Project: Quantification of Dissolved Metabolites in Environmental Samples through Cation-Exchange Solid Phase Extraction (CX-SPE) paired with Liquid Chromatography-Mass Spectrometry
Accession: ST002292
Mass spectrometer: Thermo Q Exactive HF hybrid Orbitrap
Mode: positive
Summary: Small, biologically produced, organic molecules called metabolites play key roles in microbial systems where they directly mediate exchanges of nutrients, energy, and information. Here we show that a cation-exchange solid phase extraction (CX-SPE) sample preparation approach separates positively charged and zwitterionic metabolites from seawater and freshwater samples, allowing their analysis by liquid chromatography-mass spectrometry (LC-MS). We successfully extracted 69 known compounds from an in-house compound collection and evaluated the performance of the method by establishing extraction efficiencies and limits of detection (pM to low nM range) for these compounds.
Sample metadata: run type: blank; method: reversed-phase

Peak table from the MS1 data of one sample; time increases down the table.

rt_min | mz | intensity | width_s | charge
10.72 | 424.364 | 1.8e5 | 3 | 1
10.72 | 102.092 | 2.1e5 | 16 | -
10.73 | 228.232 | 1.2e5 | 5 | -
10.74 | 111.021 | 4.2e5 | 6 | -
10.74 | 380.337 | 2.0e5 | 4 | 1
10.74 | 336.311 | 1.8e5 | 3 | 1
10.74 | 319.285 | 1.2e5 | 3 | 1
10.77 | 114.017 | 2.7e5 | 349 | -
10.77 | 275.258 | 1.1e5 | 3 | -
10.77 | 347.212 | 3.6e5 | 3 | 1
10.78 | 211.581 | 7.6e4 | 3 | -
10.78 | 502.374 | 7.6e4 | 7 | -
10.79 | 414.322 | 1.5e5 | 6 | -
10.81 | 458.348 | 8.8e4 | 6 | -
10.82 | 124.041 | 9.5e4 | 4 | -
10.82 | 193.974 | 8.9e4 | 371 | -
10.82 | 281.168 | 7.6e4 | 4 | -
10.82 | 420.290 | 1.1e5 | 4 | 1
10.83 | 365.230 | 8.3e4 | 5 | -
10.83 | 370.296 | 2.2e5 | 6 | -
10.84 | 360.275 | 4.0e5 | 5 | 1
10.85 | 333.106 | 1.2e5 | 3 | 1
10.85 | 411.094 | 9.2e4 | 2 | -
10.86 | 389.112 | 2.2e5 | 2 | 1
10.86 | 124.042 | 8.4e4 | 2 | -
10.86 | 332.295 | 1.3e5 | 7 | -
10.87 | 111.021 | 4.2e5 | 10 | -
10.88 | 548.244 | 7.7e4 | 4 | 1
10.88 | 188.564 | 2.8e5 | 5 | 2
10.88 | 267.175 | 1.8e5 | 4 | 1
10.91 | 526.432 | 1.6e5 | 5 | 1
10.93 | 482.406 | 3.2e5 | 4 | 1
10.94 | 332.965 | 2.3e5 | 4 | 1
10.94 | 343.097 | 1.3e5 | 3 | -
10.94 | 205.086 | 2.8e5 | 3 | 1
10.94 | 190.050 | 2.3e5 | 4 | -
10.94 | 412.249 | 1.8e5 | 3 | 1
10.94 | 351.100 | 9.3e4 | 3 | -
10.94 | 443.335 | 8.9e4 | 4 | -
10.94 | 330.170 | 8.1e4 | 3 | -
10.95 | 283.263 | 1.1e5 | 4 | -
10.95 | 217.075 | 8.1e4 | 2 | -
10.96 | 192.062 | 1.6e5 | 382 | -
10.96 | 123.551 | 1.1e5 | 207 | -
10.96 | 296.971 | 3.5e5 | 371 | -
10.96 | 297.243 | 2.1e5 | 8 | 1
10.97 | 377.326 | 1.4e5 | 3 | 1
10.99 | 355.282 | 9.3e4 | 4 | -
10.99 | 350.327 | 3.9e5 | 4 | 1
10.99 | 188.564 | 3.2e5 | 11 | -
10.99 | 116.015 | 1.1e5 | 239 | -
10.99 | 303.232 | 7.8e4 | 8 | -
11.00 | 269.190 | 1.2e5 | 5 | -
11.00 | 333.300 | 7.8e4 | 5 | -
11.00 | 329.211 | 1.0e5 | 4 | -
11.03 | 388.270 | 2.6e5 | 5 | 1
11.03 | 231.625 | 2.3e5 | 3 | 2
11.03 | 279.232 | 1.9e5 | 11 | 1
11.03 | 124.041 | 1.2e5 | 10 | -
11.03 | 393.225 | 8.8e4 | 4 | -
11.03 | 299.201 | 7.8e4 | 5 | -
11.04 | 173.133 | 2.9e5 | 3 | 1
11.04 | 467.222 | 2.4e5 | 3 | 1
11.04 | 255.211 | 2.3e5 | 3 | 1
11.04 | 208.622 | 1.9e5 | 3 | 2
11.04 | 230.617 | 1.5e5 | 3 | -
11.04 | 462.243 | 1.3e5 | 3 | 1
11.04 | 251.131 | 8.5e4 | 3 | -
11.04 | 211.112 | 7.8e4 | 3 | -
11.05 | 102.092 | 2.0e5 | 9 | -
11.07 | 330.337 | 9.8e4 | 4 | -
11.09 | 452.280 | 1.8e5 | 7 | -
11.09 | 94.546 | 1.4e5 | 38 | -
11.09 | 393.305 | 1.2e5 | 4 | -
11.10 | 91.030 | 1.3e5 | 56 | -
11.11 | 414.304 | 1.0e5 | 8 | -
11.11 | 124.041 | 8.8e4 | 7 | -
11.16 | 408.254 | 3.1e5 | 7 | 1
11.17 | 286.942 | 2.0e5 | 300 | -
11.18 | 95.050 | 2.1e5 | 7 | -
11.19 | 124.041 | 9.8e4 | 10 | -
11.19 | 447.347 | 9.1e4 | 4 | -
11.22 | 364.227 | 2.1e5 | 3 | 1
11.23 | 188.564 | 2.7e5 | 5 | -
11.24 | 299.258 | 2.7e5 | 7 | 1
11.26 | 102.092 | 2.0e5 | 3 | -
11.26 | 301.216 | 1.6e5 | 3 | 1
11.27 | 95.050 | 1.9e5 | 17 | -
11.27 | 414.304 | 9.8e4 | 5 | -
11.28 | 188.563 | 3.0e5 | 3 | -
11.29 | 196.017 | 4.7e5 | 383 | -
11.30 | 188.564 | 2.7e5 | 2 | -
11.33 | 188.563 | 2.6e5 | 2 | -
11.33 | 102.092 | 2.0e5 | 4 | -
11.33 | 395.241 | 1.3e5 | 5 | 1
11.33 | 408.369 | 1.0e5 | 4 | 1
11.34 | 111.541 | 1.8e5 | 5 | -
11.34 | 247.133 | 9.3e4 | 6 | 2
11.35 | 171.006 | 2.5e5 | 373 | -
11.35 | 364.342 | 1.0e5 | 4 | -
11.36 | 276.913 | 1.3e5 | 283 | -
11.36 | 102.092 | 2.0e5 | 5 | -
11.37 | 303.232 | 3.5e5 | 3 | 1
11.37 | 348.290 | 1.3e5 | 3 | 1
11.38 | 320.259 | 1.1e5 | 3 | 1
11.38 | 327.253 | 3.0e5 | 4 | 1
11.40 | 403.233 | 2.1e5 | 2 | 1
11.40 | 425.215 | 7.8e4 | 2 | -
11.42 | 340.264 | 1.9e5 | 3 | 1
11.43 | 102.092 | 1.7e5 | 2 | -
11.45 | 124.041 | 1.0e5 | 10 | -
11.46 | 188.564 | 2.7e5 | 8 | -
11.49 | 246.659 | 2.9e5 | 3 | 2
11.49 | 226.146 | 1.9e5 | 3 | 2
11.49 | 91.030 | 1.2e5 | 17 | -
11.50 | 331.284 | 9.7e4 | 3 | -
11.52 | 102.092 | 2.0e5 | 9 | -
11.52 | 216.097 | 1.1e5 | 112 | -
11.52 | 111.021 | 4.8e5 | 43 | -
11.52 | 124.041 | 1.0e5 | 6 | -
11.55 | 188.563 | 2.3e5 | 2 | -
11.55 | 95.050 | 1.8e5 | 8 | -
11.60 | 256.264 | 3.6e5 | 3 | 1
11.61 | 124.544 | 4.5e5 | 379 | -
11.62 | 181.014 | 8.8e4 | 4 | -
11.62 | 336.326 | 1.1e5 | 4 | -
11.63 | 102.092 | 2.1e5 | 4 | -
11.64 | 124.041 | 1.0e5 | 8 | -
11.65 | 285.222 | 2.2e5 | 8 | -
11.69 | 123.046 | 3.0e5 | 356 | -
11.70 | 270.279 | 4.4e5 | 3 | 1
11.70 | 282.279 | 8.5e4 | 4 | -
11.71 | 225.030 | 2.2e5 | 433 | -
11.72 | 181.015 | 7.9e4 | 7 | -
11.72 | 476.280 | 1.0e5 | 7 | -
11.73 | 188.563 | 2.6e5 | 5 | -
11.74 | 305.248 | 1.4e5 | 4 | 1
11.76 | 181.014 | 8.0e4 | 2 | -
11.78 | 102.092 | 1.9e5 | 7 | -
11.78 | 95.050 | 1.7e5 | 16 | -
11.79 | 463.131 | 1.0e5 | 3 | 1
11.79 | 480.158 | 1.3e5 | 3 | 1
11.81 | 181.014 | 7.6e4 | 4 | -
11.82 | 265.253 | 1.0e5 | 4 | -
11.83 | 283.263 | 3.6e5 | 4 | 1
11.84 | 130.522 | 8.0e4 | 40 | -
11.84 | 102.092 | 2.0e5 | 6 | -
11.85 | 114.559 | 1.0e5 | 18 | -
11.85 | 420.290 | 8.4e4 | 3 | 1
11.88 | 104.532 | 7.7e4 | 16 | -
11.89 | 448.364 | 1.8e5 | 3 | 1
11.90 | 171.138 | 2.9e5 | 3 | 1
11.90 | 209.043 | 2.5e5 | 409 | -
11.90 | 403.306 | 2.0e5 | 3 | 1
11.92 | 95.050 | 1.5e5 | 3 | -
11.93 | 102.092 | 1.8e5 | 1 | -
11.94 | 282.279 | 3.0e5 | 4 | 1
11.94 | 124.041 | 9.1e4 | 16 | -
11.97 | 270.279 | 1.2e5 | 5 | -
11.97 | 188.564 | 2.9e5 | 7 | -
11.97 | 352.321 | 1.5e5 | 4 | 1
11.97 | 181.014 | 8.3e4 | 3 | -
11.98 | 326.306 | 8.5e4 | 4 | -
11.99 | 95.050 | 1.6e5 | 9 | -
12.01 | 377.248 | 1.6e5 | 3 | 1
12.02 | 124.041 | 8.3e4 | 5 | -
12.02 | 353.121 | 8.0e4 | 3 | -
12.08 | 406.217 | 4.9e5 | 5 | 1
12.08 | 188.563 | 2.3e5 | 2 | -
12.08 | 451.275 | 1.4e5 | 5 | 1
12.09 | 111.021 | 5.1e5 | 15 | -
12.09 | 124.041 | 8.3e4 | 5 | -
12.10 | 310.311 | 9.7e4 | 10 | -
12.10 | 181.014 | 8.1e4 | 3 | -
12.10 | 94.546 | 1.2e5 | 14 | -
12.10 | 356.316 | 1.1e5 | 3 | 1
12.11 | 359.316 | 1.1e5 | 3 | 1
12.11 | 260.675 | 3.2e5 | 3 | 2
12.11 | 240.162 | 2.7e5 | 3 | 2
12.11 | 102.092 | 2.1e5 | 13 | -
12.11 | 443.269 | 9.6e4 | 3 | -
12.12 | 95.050 | 1.5e5 | 6 | -
12.12 | 367.246 | 7.8e4 | 3 | -
12.14 | 188.564 | 2.3e5 | 4 | -
12.14 | 91.030 | 1.3e5 | 31 | -
12.15 | 181.014 | 7.8e4 | 2 | -
12.16 | 479.096 | 1.9e5 | 9 | 1
12.17 | 111.021 | 4.9e5 | 5 | -
12.18 | 181.014 | 8.7e4 | 2 | -
12.19 | 209.077 | 1.0e5 | 84 | -
12.19 | 308.295 | 1.1e5 | 4 | -
12.21 | 354.337 | 1.2e5 | 7 | 1
12.22 | 124.041 | 8.5e4 | 10 | -
12.23 | 188.563 | 2.3e5 | 4 | -
12.25 | 181.014 | 9.7e4 | 2 | -
12.26 | 271.275 | 3.4e5 | 3 | 1
12.26 | 423.244 | 1.1e5 | 3 | 1
12.26 | 427.369 | 1.0e5 | 3 | 1
12.27 | 451.275 | 5.0e5 | 3 | 1
12.27 | 188.564 | 2.6e5 | 8 | -
